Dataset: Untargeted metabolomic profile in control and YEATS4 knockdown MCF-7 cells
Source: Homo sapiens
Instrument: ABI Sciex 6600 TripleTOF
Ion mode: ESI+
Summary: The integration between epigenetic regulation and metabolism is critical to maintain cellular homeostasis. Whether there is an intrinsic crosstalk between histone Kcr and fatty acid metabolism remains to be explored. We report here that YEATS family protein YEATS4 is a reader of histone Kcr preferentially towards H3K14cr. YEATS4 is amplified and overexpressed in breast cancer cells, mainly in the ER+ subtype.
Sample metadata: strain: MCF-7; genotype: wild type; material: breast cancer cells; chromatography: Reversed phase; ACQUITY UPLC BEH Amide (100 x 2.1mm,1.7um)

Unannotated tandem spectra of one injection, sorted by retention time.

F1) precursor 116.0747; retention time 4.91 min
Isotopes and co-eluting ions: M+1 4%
'70.0679','1.00'

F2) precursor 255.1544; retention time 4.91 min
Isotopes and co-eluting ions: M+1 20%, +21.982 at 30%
'70.0667','1.00'

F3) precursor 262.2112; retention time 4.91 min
'59.0513','0.25'
'60.0872','0.25'
'70.0632','0.50'
'72.0797','0.50'
'74.0981','0.25'
'85.0278','1.00'
'88.0806','0.25'
'98.9777','0.50'
'102.0903','0.50'
'105.0134','0.25'
'110.0732','0.50'
'134.1022','0.50'
'144.1055','0.50'
'244.1995','0.75'

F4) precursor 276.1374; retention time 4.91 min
'58.9952','0.40'
'79.0586','0.40'
'93.0718','0.40'
'95.0823','0.40'
'97.0133','0.40'
'98.9763','1.00'
'132.0207','0.40'
'137.1019','0.40'
'154.1228','0.60'
'160.0355','0.60'
'170.1299','0.40'
'195.0888','0.40'
'212.1183','0.80'
'230.1267','0.40'

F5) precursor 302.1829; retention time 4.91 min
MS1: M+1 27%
'54.0412','0.05'
'70.0679','1.00'
'72.0856','0.15'
'74.9826','0.05'
'86.1042','0.05'
'88.1004','0.05'
'91.9593','0.05'
'94.0232','0.05'
'95.0659','0.05'
'104.1095','0.15'
'116.0713','0.15'
'169.1433','0.15'
'184.0852','0.20'
'185.0838','0.10'

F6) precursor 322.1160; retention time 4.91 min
'60.0490','0.25'
'70.0667','0.25'
'72.0844','0.25'
'76.0243','0.25'
'86.1003','0.50'
'102.0534','0.25'
'104.1081','1.00'
'116.0773','0.25'
'117.0697','0.25'
'118.0769','0.25'
'120.0860','0.25'
'146.9843','1.00'
'263.0435','0.75'
'305.2094','0.50'

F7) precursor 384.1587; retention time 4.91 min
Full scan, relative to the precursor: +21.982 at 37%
'136.0065','0.06'
'138.0234','0.06'
'154.0199','0.15'
'172.0380','0.06'
'226.0579','0.06'
'251.0774','0.09'
'269.0885','1.00'
'287.1087','0.06'

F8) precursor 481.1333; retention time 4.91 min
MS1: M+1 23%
'70.0656','0.15'
'116.0743','1.00'

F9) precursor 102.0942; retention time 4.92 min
'41.0397','0.09'
'42.0361','0.14'
'46.9992','0.06'
'58.0673','1.00'
'59.0783','0.09'

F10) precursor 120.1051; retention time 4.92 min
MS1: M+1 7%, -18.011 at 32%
'43.0185','0.09'
'58.0662','1.00'
'59.0740','0.55'
'60.0806','0.16'
'102.0946','0.90'
'103.0554','0.05'

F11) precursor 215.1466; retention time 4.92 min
'58.0673','0.22'
'60.0839','0.09'
'70.0656','0.25'
'72.0809','1.00'
'74.1005','0.09'
'98.0612','0.09'
'98.9805','0.13'
'100.0797','0.09'
'102.0960','0.27'
'112.0787','0.09'
'112.9239','0.09'
'128.0735','0.13'
'154.9370','0.17'
'215.1502','0.27'

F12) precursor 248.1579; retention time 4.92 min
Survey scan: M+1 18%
'59.0491','0.23'
'60.0839','0.23'
'70.0667','0.23'
'72.0809','0.12'
'85.0304','1.00'
'87.0443','0.12'
'88.8685','0.12'
'98.9763','0.23'
'103.0411','0.35'
'105.9603','0.12'
'114.0782','0.12'
'116.0697','0.35'
'136.0606','0.23'
'215.1316','0.23'

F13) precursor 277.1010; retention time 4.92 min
'60.0719','0.50'
'68.0603','0.50'
'85.0304','1.00'
'98.1030','0.50'
'98.9819','0.50'
'103.0382','0.50'
'120.1060','1.00'
'122.0607','1.00'
'133.0173','0.50'
'136.0065','0.50'
'140.0101','0.50'
'141.0781','0.50'
'154.0269','1.00'
'213.0835','1.00'

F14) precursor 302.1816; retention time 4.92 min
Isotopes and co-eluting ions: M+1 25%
'70.0656','1.00'
'71.0892','0.05'
'72.0833','0.09'
'86.0976','0.14'
'93.0677','0.05'
'95.0481','0.05'
'104.1167','0.09'
'116.0728','0.19'
'125.0018','0.09'
'154.9370','0.09'
'169.1415','0.19'
'184.0757','0.34'
'185.0838','0.09'
'197.1415','0.09'

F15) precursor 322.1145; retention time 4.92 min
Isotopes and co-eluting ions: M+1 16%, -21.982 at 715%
'56.0504','0.20'
'60.0469','0.20'
'70.0679','0.20'
'71.0762','0.20'
'73.0650','0.20'
'84.0432','0.20'
'86.0963','0.60'
'104.1081','1.00'
'114.0963','0.20'
'116.0682','0.20'
'117.0575','0.80'
'146.9894','0.80'
'169.1488','0.40'
'263.0367','1.00'

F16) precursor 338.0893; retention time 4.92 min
'60.0785','0.09'
'84.0831','0.09'
'86.0976','0.26'
'87.0430','0.09'
'98.0626','0.09'
'104.1124','1.00'
'116.0728','0.26'
'136.0623','0.09'
'137.0592','0.09'
'139.9918','0.09'
'175.0055','0.09'
'196.1798','0.09'
'214.9606','0.09'
'248.0823','0.09'

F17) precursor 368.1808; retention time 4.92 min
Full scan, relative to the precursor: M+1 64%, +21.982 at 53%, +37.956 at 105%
'45.0250','0.15'
'46.0693','0.15'
'59.0535','0.29'
'65.9368','0.15'
'70.0656','0.15'
'72.0821','0.44'
'82.9849','0.15'
'116.0803','0.15'
'118.0831','0.29'
'235.0994','0.15'
'245.1712','0.29'
'250.9950','0.15'
'253.1124','1.00'
'289.0623','0.15'

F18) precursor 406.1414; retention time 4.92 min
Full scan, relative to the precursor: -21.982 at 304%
'70.0667','0.10'
'72.0833','0.10'
'116.0743','0.19'
'130.9796','0.10'
'144.9401','0.10'
'150.0672','0.10'
'150.1878','0.10'
'157.9710','0.10'
'166.1935','0.10'
'187.0988','0.10'
'291.0705','1.00'
'292.2369','0.10'
'360.1298','0.10'
'395.7134','0.10'

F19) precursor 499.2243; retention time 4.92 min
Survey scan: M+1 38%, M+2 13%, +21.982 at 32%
'48.9950','0.10'
'74.0848','0.10'
'109.9597','0.20'
'136.0803','1.00'
'138.0564','0.10'
'169.0702','0.20'
'213.1019','0.20'
'223.1031','0.30'
'251.1174','0.30'
'269.1161','0.40'
'288.1455','0.20'
'298.1866','0.20'
'338.1478','0.20'
'384.1524','0.20'

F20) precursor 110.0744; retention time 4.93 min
'42.0361','0.43'
'43.9322','0.43'
'50.0702','0.43'
'53.9690','0.43'
'56.0504','1.00'
'60.9795','0.43'
'65.8936','0.43'
'66.0374','0.43'
'66.9910','0.50'
'69.0915','0.43'
'83.0618','0.50'
'93.0502','1.00'
'102.9642','0.50'
'104.1441','0.50'

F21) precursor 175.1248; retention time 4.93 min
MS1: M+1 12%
'41.0398','0.04'
'56.0515','0.15'
'60.0568','0.09'
'70.0657','0.43'
'84.0458','1.00'

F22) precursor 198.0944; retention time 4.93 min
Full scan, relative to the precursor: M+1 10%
'83.0644','0.10'
'93.0461','0.05'
'95.0633','0.05'
'98.9764','0.09'
'110.0748','1.00'
'156.0816','0.05'

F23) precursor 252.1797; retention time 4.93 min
'43.0140','0.05'
'56.9483','0.05'
'73.0663','0.05'
'78.0423','0.05'
'82.0658','0.05'
'83.0477','0.05'
'93.0488','0.05'
'95.0646','0.05'
'98.9820','0.09'
'101.0636','0.14'
'110.0748','1.00'
'113.8504','0.05'
'132.0871','0.05'
'179.0916','0.09'

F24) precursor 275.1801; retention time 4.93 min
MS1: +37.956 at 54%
'46.0684','0.33'
'57.0735','0.33'
'70.0657','1.00'
'72.0834','0.33'
'86.0508','0.33'
'88.0755','0.33'
'96.0414','0.33'
'98.1003','0.33'
'99.9800','0.33'
'108.0086','0.33'
'115.0878','0.33'
'116.0744','0.67'
'138.1012','0.33'
'275.1838','0.67'

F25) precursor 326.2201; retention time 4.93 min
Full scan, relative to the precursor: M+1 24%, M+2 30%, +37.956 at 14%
'57.0353','0.11'
'59.0514','0.11'
'69.0658','0.11'
'70.0657','1.00'
'86.0978','0.44'
'98.0711','0.11'
'116.0744','0.22'
'122.0795','0.11'
'122.9303','0.11'
'154.0201','0.33'
'183.1600','0.22'
'191.1227','0.22'
'213.1330','0.44'
'285.1336','0.22'

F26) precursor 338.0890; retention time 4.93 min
'78.9837','0.04'
'86.0991','0.23'
'104.1096','1.00'
'126.0586','0.04'
'128.0355','0.04'
'147.9761','0.04'
'155.0964','0.04'
'156.0412','0.04'
'162.9629','0.08'
'164.0843','0.04'
'169.9194','0.04'
'178.8322','0.04'
'213.1350','0.04'
'279.0134','0.12'

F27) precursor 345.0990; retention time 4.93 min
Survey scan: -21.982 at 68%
'60.9696','0.50'
'70.0668','0.50'
'98.9876','0.50'
'123.0784','0.50'
'126.0633','0.50'
'130.9364','1.00'
'136.0412','0.50'
'139.0905','0.50'
'162.9575','1.00'
'163.9727','0.50'
'167.0863','0.50'
'171.0663','0.50'
'218.9498','1.00'
'328.0936','1.00'

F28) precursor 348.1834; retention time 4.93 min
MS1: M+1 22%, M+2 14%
'60.0578','0.31'
'70.0692','0.63'
'85.1044','0.31'
'86.0951','0.31'
'98.0655','0.31'
'98.9876','0.31'
'104.0595','0.31'
'115.0878','0.31'
'116.0790','0.31'
'136.0690','0.63'
'146.0659','1.00'
'158.1002','0.31'
'174.0663','0.47'
'175.1229','0.79'

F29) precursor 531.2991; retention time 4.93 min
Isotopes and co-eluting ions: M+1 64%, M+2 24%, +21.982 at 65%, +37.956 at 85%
'61.9148','0.25'
'64.9558','0.25'
'116.0760','0.25'
'153.9922','0.25'
'158.0913','0.25'
'159.8846','0.25'
'270.1642','0.50'
'303.1460','0.50'
'329.1891','1.00'
'348.1685','0.50'
'380.2131','0.50'
'398.2200','0.75'
'416.0556','0.50'
'449.0757','0.50'

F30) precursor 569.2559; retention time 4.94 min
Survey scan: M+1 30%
'100.8871','0.08'
'178.1262','0.08'
'223.0383','0.08'
'252.9093','0.08'
'264.2191','0.08'
'269.1119','0.08'
'322.9767','0.08'
'363.1958','0.16'
'378.8743','0.08'
'392.3495','0.08'
'398.2284','0.16'
'398.3462','0.08'
'406.1367','0.08'
'569.2562','1.00'
